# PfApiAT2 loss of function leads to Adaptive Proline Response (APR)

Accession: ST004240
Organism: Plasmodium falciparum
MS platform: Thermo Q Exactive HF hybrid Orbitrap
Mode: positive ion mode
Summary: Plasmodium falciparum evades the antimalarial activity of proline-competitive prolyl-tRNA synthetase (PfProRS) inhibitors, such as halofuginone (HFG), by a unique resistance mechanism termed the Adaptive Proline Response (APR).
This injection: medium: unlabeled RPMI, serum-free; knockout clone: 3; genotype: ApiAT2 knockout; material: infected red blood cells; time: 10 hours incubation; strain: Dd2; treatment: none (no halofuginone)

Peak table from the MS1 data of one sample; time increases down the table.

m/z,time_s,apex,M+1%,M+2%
688.501,868,2.5e5,-,-
798.366,869,2.7e5,-,-
186.213,869,2.9e5,-,-
722.426,869,2.4e5,-,-
721.095,870,4.0e5,-,-
796.894,870,4.0e5,-,-
721.142,870,2.6e5,-,-
757.398,871,4.0e5,-,-
722.238,872,2.9e5,-,-
721.429,872,4.1e5,-,-
796.999,872,3.9e5,-,-
186.213,873,3.4e5,-,-
796.893,873,3.3e5,-,-
758.248,874,2.4e5,-,-
721.095,875,2.9e5,-,-
129.139,875,5.5e5,-,-
721.238,876,3.7e5,-,-
721.286,876,3.6e5,-,-
186.213,877,3.3e5,-,-
141.958,877,9.8e5,-,-
721.428,877,3.4e5,-,-
757.097,877,3.3e5,-,-
757.247,878,6.3e5,22,-
757.299,878,3.5e5,-,-
186.214,878,3.2e5,-,-
125.986,878,1.0e6,-,-
129.139,878,6.4e5,-,-
757.400,878,3.8e5,-,-
186.213,879,4.5e5,-,-
735.813,879,2.6e5,-,-
797.053,879,3.6e5,-,-
721.143,879,3.0e5,75,-
721.189,879,2.7e5,-,-
772.602,879,2.4e5,-,-
757.350,879,4.0e5,-,-
772.653,879,2.3e5,-,-
735.767,880,2.6e5,-,-
796.839,880,3.2e5,-,-
796.999,881,4.9e5,-,-
721.429,881,3.4e5,-,-
797.262,881,3.0e5,-,-
757.501,882,2.4e5,-,-
772.503,882,2.5e5,-,-
797.210,882,4.0e5,-,-
797.001,883,3.6e5,-,-
797.315,883,2.6e5,-,-
186.213,884,4.1e5,-,-
721.428,885,2.6e5,-,-
757.299,885,3.8e5,-,-
796.894,885,2.5e5,-,-
757.248,886,4.5e5,-,-
72.081,887,3.2e5,-,-
772.653,887,2.8e5,-,-
186.213,887,4.4e5,-,-
757.400,888,3.4e5,-,-
757.200,888,3.2e5,-,-
798.311,888,2.6e5,-,-
797.158,889,3.6e5,-,-
797.262,889,3.1e5,-,-
721.239,890,4.1e5,28,-
118.086,891,7.4e5,-,-
796.998,891,3.1e5,-,-
798.261,892,2.4e5,-,-
757.198,892,2.8e5,-,-
757.398,893,3.7e5,-,-
721.191,893,2.8e5,-,-
797.370,893,2.6e5,-,-
797.105,894,4.4e5,-,-
757.449,894,3.4e5,-,-
796.998,894,3.2e5,-,-
757.099,894,2.6e5,-,-
797.263,894,2.5e5,-,-
118.086,894,8.7e5,-,-
186.228,894,4.4e5,-,-
797.158,895,3.1e5,-,-
186.213,895,5.0e5,-,-
187.218,896,2.4e5,-,-
757.402,896,3.1e5,-,-
796.947,896,3.0e5,-,-
72.081,896,3.7e5,-,-
757.249,897,3.2e5,-,-
186.230,897,4.7e5,-,-
721.382,898,2.8e5,-,-
721.285,898,2.5e5,-,-
118.086,898,8.8e5,-,-
186.213,899,4.6e5,-,-
124.087,900,2.6e5,-,-
757.349,900,2.5e5,-,-
72.081,901,3.9e5,-,-
757.398,901,3.7e5,-,-
721.334,901,2.4e5,-,-
757.449,901,2.6e5,-,-
796.999,901,2.6e5,-,-
186.214,902,5.4e5,-,-
796.945,902,2.9e5,-,-
118.086,903,8.7e5,-,-
757.200,903,2.6e5,-,-
796.893,903,2.4e5,-,-
125.986,904,9.5e5,-,-
118.086,904,9.0e5,-,-
214.100,904,3.9e5,-,-
797.158,904,3.0e5,-,-
797.104,904,2.7e5,-,-
83.060,904,3.2e5,-,-
721.239,904,2.5e5,40,-
72.081,905,4.3e5,-,-
757.098,905,2.9e5,-,-
797.210,905,2.9e5,-,-
757.199,906,3.0e5,-,-
118.086,906,9.7e5,-,-
797.262,907,2.4e5,-,-
721.190,907,2.6e5,-,-
186.213,908,4.5e5,-,-
797.106,908,3.2e5,-,-
757.350,908,3.2e5,-,-
118.065,908,6.1e5,-,-
72.081,908,4.9e5,-,-
721.431,909,4.3e5,-,-
797.156,909,4.1e5,-,-
797.158,910,2.5e5,-,-
186.213,911,5.2e5,-,-
722.284,911,2.5e5,-,-
757.500,911,2.4e5,-,-
214.079,911,3.7e5,-,-
797.055,911,3.5e5,-,-
187.218,911,2.4e5,-,-
757.299,912,2.4e5,-,-
187.218,912,2.6e5,-,-
797.107,913,2.7e5,-,-
72.081,913,4.1e5,-,-
757.149,913,2.9e5,-,-
186.213,913,4.9e5,-,-
721.239,913,2.5e5,-,-
757.399,914,3.0e5,-,-
757.350,914,2.8e5,-,-
797.317,914,3.1e5,-,-
757.200,914,2.8e5,-,-
721.429,915,2.8e5,-,-
72.081,916,4.5e5,-,-
186.214,916,4.6e5,-,-
796.947,916,3.0e5,-,-
757.300,917,3.1e5,55,-
125.986,917,9.3e5,6,-
72.081,918,4.9e5,-,-
757.449,918,2.4e5,-,-
757.400,919,3.6e5,-,-
798.261,919,3.0e5,-,-
797.159,919,3.4e5,-,-
118.086,919,1.0e6,-,-
186.213,919,5.2e5,-,-
721.382,919,2.4e5,-,-
757.250,920,2.6e5,-,-
72.081,921,4.5e5,-,-
186.213,921,4.9e5,-,-
131.162,922,6.6e5,-,-
124.087,922,3.0e5,-,-
186.213,923,6.0e5,-,-
83.060,923,3.2e5,-,-
187.218,923,3.1e5,17,-
118.086,923,1.1e6,-,-
215.088,924,2.7e5,-,-
187.218,924,2.9e5,-,-
125.986,925,9.6e5,-,-
757.349,925,2.7e5,-,-
796.945,925,2.7e5,-,-
797.159,925,3.2e5,-,-
124.087,925,2.7e5,-,-
187.218,925,2.6e5,-,-
112.112,925,3.8e5,-,-
797.211,925,3.5e5,-,-
187.218,927,2.4e5,-,-
797.263,928,2.4e5,-,-
797.052,928,2.9e5,-,-
186.213,928,5.6e5,-,-
118.086,929,1.0e6,-,-
187.218,929,2.4e5,-,-
125.986,929,9.5e5,-,-
72.081,929,5.4e5,-,-
102.128,929,5.4e5,-,-
186.213,930,5.1e5,-,-
118.065,933,6.3e5,-,-
187.218,933,2.9e5,-,-
187.218,935,2.5e5,-,-
186.233,935,2.4e5,-,-
102.128,935,5.1e5,-,-
72.081,936,4.3e5,-,-
797.001,936,2.5e5,-,-
757.450,936,2.8e5,-,-
757.300,937,3.0e5,-,-
118.086,937,1.0e6,-,-
187.218,938,2.4e5,-,-
721.191,939,2.6e5,-,-
186.213,940,5.5e5,-,-
124.087,940,3.0e5,-,-
797.053,940,2.4e5,-,-
721.287,940,2.6e5,-,-
124.087,941,2.5e5,-,-
118.086,942,1.1e6,-,-
112.112,943,3.2e5,-,-
186.213,944,5.6e5,-,-
